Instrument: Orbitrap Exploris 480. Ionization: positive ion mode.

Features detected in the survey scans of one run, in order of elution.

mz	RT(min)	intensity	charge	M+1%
1068.252	2.63	2.6e4	-	-
1085.546	2.63	2.5e4	-	-
1051.493	2.63	2.3e4	-	-
1063.423	2.63	2.3e4	-	-
1060.606	2.65	1.7e5	-	-
1066.910	2.65	1.3e5	-	-
1059.712	2.65	1.2e5	-	-
1080.896	2.65	1.1e5	1	41
1096.017	2.65	8.9e4	-	-
1070.581	2.65	7.3e4	-	-
1060.916	2.65	6.6e4	-	-
1095.944	2.65	6.5e4	-	-
1088.821	2.65	6.3e4	-	-
1065.801	2.65	5.9e4	-	-
1092.000	2.65	5.7e4	-	-
1083.771	2.65	5.5e4	-	-
1092.549	2.65	3.8e4	-	-
1094.011	2.65	3.7e4	-	-
1065.187	2.65	3.4e4	1	82
1067.438	2.65	2.4e4	-	-
1053.099	2.65	2.4e4	-	-
1061.908	2.66	1.9e5	1	71
1091.724	2.66	1.2e5	-	-
1070.758	2.66	1.1e5	-	-
1055.297	2.66	9.2e4	-	-
1074.508	2.66	9.1e4	1	52
1084.769	2.66	7.6e4	-	-
1090.829	2.66	6.2e4	-	-
1053.034	2.66	6.0e4	-	-
1090.651	2.66	5.5e4	-	-
1072.342	2.66	5.3e4	-	-
1057.114	2.66	4.9e4	-	-
1051.162	2.66	4.5e4	-	-
1081.211	2.66	4.4e4	-	-
1059.657	2.66	3.5e4	-	-
1061.147	2.66	3.4e4	-	-
1076.363	2.66	3.4e4	-	-
1057.404	2.66	2.6e4	-	-
1059.237	2.66	2.6e4	-	-
1060.071	2.66	2.5e4	-	-
1050.195	2.66	1.6e4	-	-
1082.987	2.67	1.8e5	1	35
1071.587	2.67	1.5e5	-	-
1074.949	2.67	1.3e5	-	-
1056.906	2.67	1.1e5	-	-
1086.752	2.67	1.1e5	-	-
1072.115	2.67	1.1e5	-	-
1093.935	2.67	1.0e5	-	-
1087.087	2.67	8.0e4	-	-
1050.677	2.67	6.1e4	-	-
1064.004	2.67	5.9e4	-	-
1066.768	2.67	5.8e4	-	-
1068.346	2.67	4.1e4	-	-
1061.002	2.68	1.8e5	-	-
1065.535	2.68	1.4e5	-	-
1061.554	2.68	1.4e5	-	-
1052.047	2.68	1.3e5	-	-
1054.749	2.68	1.2e5	-	-
1080.611	2.68	1.2e5	-	-
1050.796	2.68	1.1e5	-	-
1079.910	2.68	1.1e5	-	-
1083.550	2.68	1.0e5	3	120
1067.921	2.68	9.9e4	-	-
1072.534	2.68	8.8e4	-	-
1097.631	2.68	8.5e4	-	-
1063.801	2.68	8.3e4	-	-
1089.701	2.68	8.1e4	1	53
1051.560	2.68	7.0e4	-	-
1064.789	2.68	6.9e4	-	-
1072.712	2.68	6.6e4	-	-
1096.481	2.68	5.0e4	-	-
1081.068	2.68	4.7e4	-	-
1069.504	2.68	3.7e4	2	82
1099.160	2.68	3.6e4	-	-
1058.294	2.68	3.5e4	-	-
1081.556	2.68	3.2e4	-	-
1074.339	2.68	3.0e4	-	-
1109.075	2.72	1.2e5	-	-
1102.045	2.72	8.2e4	-	-
1118.018	2.72	7.5e4	-	-
1101.380	2.72	6.6e4	-	-
1114.722	2.72	6.3e4	-	-
1121.025	2.72	5.2e4	-	-
1115.479	2.72	4.4e4	-	-
1130.586	2.72	2.9e4	-	-
1101.607	2.73	1.4e5	-	-
1129.316	2.73	1.1e5	-	-
1135.140	2.73	1.1e5	-	-
1131.053	2.73	1.1e5	-	-
1125.828	2.73	9.5e4	-	-
1112.980	2.73	8.2e4	1	54
1139.995	2.73	7.7e4	-	-
1131.312	2.73	7.6e4	3	114
1124.751	2.73	7.4e4	-	-
1127.947	2.73	6.4e4	-	-
1102.881	2.73	6.2e4	-	-
1107.755	2.73	6.2e4	1	63
1125.593	2.73	5.9e4	-	-
1137.765	2.73	4.0e4	-	-
1101.080	2.73	3.8e4	-	-
1108.459	2.73	3.7e4	-	-
1120.027	2.73	3.7e4	-	-
1118.745	2.74	1.4e5	-	-
1118.564	2.74	1.3e5	1	59
1138.641	2.74	1.1e5	-	-
1131.774	2.74	1.1e5	1	91
1111.816	2.74	1.0e5	-	-
1143.974	2.74	9.0e4	-	-
1141.829	2.74	8.5e4	-	-
1118.852	2.74	7.3e4	-	-
1110.541	2.74	7.1e4	-	-
1122.946	2.74	6.9e4	-	-
1135.292	2.74	4.6e4	-	-
1107.158	2.74	4.4e4	-	-
1143.372	2.74	4.3e4	-	-
1104.374	2.74	4.1e4	-	-
1110.234	2.74	4.0e4	-	-
1109.236	2.74	3.4e4	-	-
1130.868	2.74	2.6e4	-	-
1100.042	2.74	2.5e4	-	-
1139.917	2.74	2.0e4	-	-
1117.712	2.75	1.1e5	-	-
1138.752	2.75	7.8e4	-	-
1119.701	2.75	7.6e4	1	79
1105.944	2.75	7.3e4	-	-
1144.725	2.75	5.7e4	-	-
1143.008	2.75	4.8e4	-	-
1113.821	2.75	4.2e4	3	107
1139.106	2.75	3.4e4	-	-
1117.354	2.75	3.2e4	-	-
1135.538	2.75	3.1e4	-	-
1126.239	2.75	2.9e4	-	-
1131.127	2.75	2.8e4	-	-
1116.478	2.75	2.5e4	-	-
1129.236	2.75	2.3e4	-	-
1122.484	2.75	2.1e4	-	-
1105.871	2.76	1.6e5	-	-
1124.515	2.76	1.4e5	1	58
1126.957	2.76	9.5e4	-	-
1110.072	2.76	7.5e4	-	-
1149.625	2.76	5.9e4	-	-
1112.487	2.76	4.6e4	-	-
1136.148	2.76	4.2e4	-	-
1140.483	2.76	4.2e4	1	86
1100.263	2.76	1.8e4	-	-
1102.603	2.78	1.8e5	-	-
1115.716	2.78	1.3e5	-	-
1138.569	2.78	1.2e5	-	-
1130.793	2.78	8.6e4	-	-
1112.907	2.78	8.5e4	-	-
1141.744	2.78	8.1e4	-	-
1136.630	2.78	7.2e4	-	-
1132.532	2.78	6.7e4	1	52
1141.660	2.78	6.4e4	-	-
1114.924	2.78	5.6e4	-	-
1144.368	2.78	4.8e4	-	-
1139.681	2.78	4.8e4	-	-
1119.508	2.78	4.5e4	1	95
1149.773	2.78	3.8e4	-	-
1109.903	2.78	3.4e4	-	-
1121.147	2.78	3.4e4	-	-
1146.247	2.78	2.0e4	-	-
1130.309	2.79	1.3e5	-	-
1100.966	2.79	1.2e5	-	-
1102.731	2.79	1.1e5	-	-
1111.988	2.79	9.9e4	-	-
1120.945	2.79	8.9e4	-	-
1129.495	2.79	7.7e4	-	-
1119.029	2.79	7.1e4	-	-
1103.381	2.79	4.9e4	-	-
1123.946	2.79	4.8e4	-	-
1136.992	2.79	4.4e4	1	97
1134.466	2.79	4.4e4	-	-
1144.800	2.79	4.0e4	-	-
1136.315	2.79	3.6e4	-	-
1146.849	2.79	3.1e4	-	-
1135.050	2.79	2.7e4	-	-
1107.469	2.79	2.4e4	-	-
1148.940	2.79	1.9e4	-	-
1117.767	2.80	1.0e5	-	-
1122.859	2.80	1.0e5	1	49
1132.772	2.80	8.0e4	-	-
1134.896	2.80	7.8e4	1	71
1102.804	2.80	7.8e4	-	-
1142.562	2.80	7.7e4	-	-
1134.727	2.80	7.1e4	-	-
1106.664	2.80	7.1e4	-	-
1132.053	2.80	6.4e4	1	89
1137.832	2.80	6.1e4	-	-
1116.350	2.80	5.3e4	-	-
1140.586	2.80	4.7e4	-	-
1134.802	2.80	4.2e4	-	-
1142.483	2.80	3.8e4	1	57
1115.000	2.80	3.6e4	-	-
1131.873	2.80	3.4e4	-	-
1110.314	2.80	3.4e4	-	-
1141.262	2.80	3.2e4	-	-
1145.460	2.80	2.1e4	-	-
1135.770	2.81	1.2e5	1	72
1125.940	2.81	1.0e5	-	-
